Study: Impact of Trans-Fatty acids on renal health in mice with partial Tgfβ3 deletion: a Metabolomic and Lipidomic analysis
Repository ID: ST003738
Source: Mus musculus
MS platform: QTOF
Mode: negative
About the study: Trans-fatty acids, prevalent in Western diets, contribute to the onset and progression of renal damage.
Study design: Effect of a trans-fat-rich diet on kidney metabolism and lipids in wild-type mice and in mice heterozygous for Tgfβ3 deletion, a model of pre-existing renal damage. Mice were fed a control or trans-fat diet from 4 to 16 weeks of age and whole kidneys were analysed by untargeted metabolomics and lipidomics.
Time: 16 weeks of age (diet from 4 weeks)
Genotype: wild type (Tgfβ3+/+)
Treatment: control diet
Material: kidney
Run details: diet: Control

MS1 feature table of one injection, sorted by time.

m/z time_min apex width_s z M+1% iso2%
225.005 14.73 1.1e3 29 - - -
891.435 14.74 1.6e3 16 - - -
256.935 14.74 1.3e3 13 - - -
896.561 14.76 2.7e3 45 - - -
941.526 14.76 1.1e3 33 - - -
893.447 14.76 9.7e2 13 - - -
1053.459 14.78 1.4e3 19 1 65 -
993.482 14.78 1.2e3 42 - - -
987.478 14.78 1.0e3 17 - - -
288.911 14.78 9.7e2 20 - - -
985.473 14.79 2.6e3 18 - - -
762.564 14.79 2.4e3 42 1 46 -
1016.495 14.79 1.4e3 20 - - -
1052.453 14.79 1.1e3 17 - - -
819.067 14.79 1.1e3 37 - - -
1004.544 14.81 1.6e3 15 2 91 -
796.524 14.81 1.5e3 34 - - -
1022.522 14.81 9.3e2 17 - - -
1030.483 14.83 9.8e2 9 - - -
820.506 14.83 9.7e2 15 - - -
928.490 14.84 1.2e3 34 - - -
1004.046 14.86 1.7e3 12 1 86 -
174.908 14.88 1.0e3 185 - - -
176.979 14.88 9.6e2 21 - - -
867.435 14.89 2.6e3 17 - - -
950.152 14.89 1.3e3 114 - - -
99.945 14.89 1.2e3 9 - - -
330.953 14.89 1.0e3 8 - - -
1005.524 14.89 1.0e3 30 - - -
858.488 14.91 2.0e3 13 1 56 -
936.431 14.91 1.4e3 17 1 51 -
868.441 14.93 3.2e3 16 1 49 34
784.510 14.94 2.3e3 21 1 49 -
835.570 14.94 1.3e3 20 - - -
130.888 14.94 9.6e2 7 - - -
816.575 14.96 2.4e3 28 1 62 -
841.578 14.96 1.3e3 27 - - -
307.969 14.98 1.1e3 143 - - -
853.471 14.98 1.0e3 8 - - -
963.137 14.99 2.2e3 118 - - -
221.974 14.99 1.2e3 7 - - -
1012.543 14.99 9.9e2 10 - - -
352.860 15.01 3.0e3 35 - - -
700.524 15.01 1.3e3 27 - - -
108.989 15.01 1.1e3 5 - - -
840.578 15.04 2.5e3 32 - - -
965.133 15.04 1.2e3 122 - - -
68.996 15.04 1.0e3 31 - - -
795.549 15.06 9.4e2 34 - - -
906.573 15.08 1.8e3 37 - - -
923.630 15.09 1.9e3 12 1 51 -
983.524 15.09 1.8e3 65 - - -
188.947 15.09 9.3e2 18 - - -
1013.528 15.11 2.4e3 32 1 66 34
1050.499 15.11 1.5e3 37 - - -
952.506 15.11 1.4e3 37 - - -
951.508 15.11 1.3e3 43 - - -
966.534 15.13 1.3e3 33 1 78 -
811.566 15.14 3.0e3 19 - - -
776.558 15.14 2.8e3 36 1 53 -
972.554 15.14 2.4e3 33 1 62 -
948.156 15.14 1.8e3 120 - - -
770.382 15.14 1.5e3 20 1 70 -
760.354 15.14 1.3e3 18 - - -
981.522 15.16 2.3e3 31 - - -
751.458 15.16 1.6e3 19 - - -
984.514 15.16 1.3e3 25 1 52 -
117.931 15.16 1.0e3 18 - - -
940.549 15.18 2.2e3 32 1 65 -
801.612 15.18 2.2e3 23 - - -
874.568 15.18 1.6e3 32 - - -
949.157 15.19 1.4e3 113 - - -
221.975 15.19 1.4e3 6 - - -
110.983 15.19 1.4e3 226 - - -
241.058 15.19 1.2e3 199 - - -
780.411 15.19 1.2e3 18 - - -
244.974 15.19 9.4e2 18 - - -
877.587 15.21 1.2e3 22 - - -
672.027 15.21 9.4e2 23 - - -
775.540 15.23 2.4e3 24 - - -
1140.761 15.23 1.9e3 11 1 53 -
610.541 15.23 1.9e3 14 1 52 -
918.459 15.23 1.5e3 18 1 59 -
352.860 15.24 3.0e3 19 - - -
950.506 15.24 2.0e3 35 - - -
917.452 15.24 1.3e3 21 - - -
966.103 15.26 2.9e3 80 - - -
1022.059 15.26 1.3e3 7 2 76 -
449.972 15.26 1.0e3 58 - - -
814.104 15.29 1.5e3 371 - - -
1027.550 15.29 1.5e3 8 - - -
1026.124 15.31 9.5e2 33 1 88 -
987.488 15.31 9.5e2 13 - - -
1004.045 15.34 2.5e3 13 2 111 -
242.943 15.34 1.0e3 60 - - -
956.543 15.34 1.0e3 12 - - -
856.516 15.36 1.7e3 15 - - -
1027.050 15.36 1.2e3 14 2 91 -
969.102 15.36 1.2e3 80 - - -
86.954 15.36 1.2e3 183 - - -
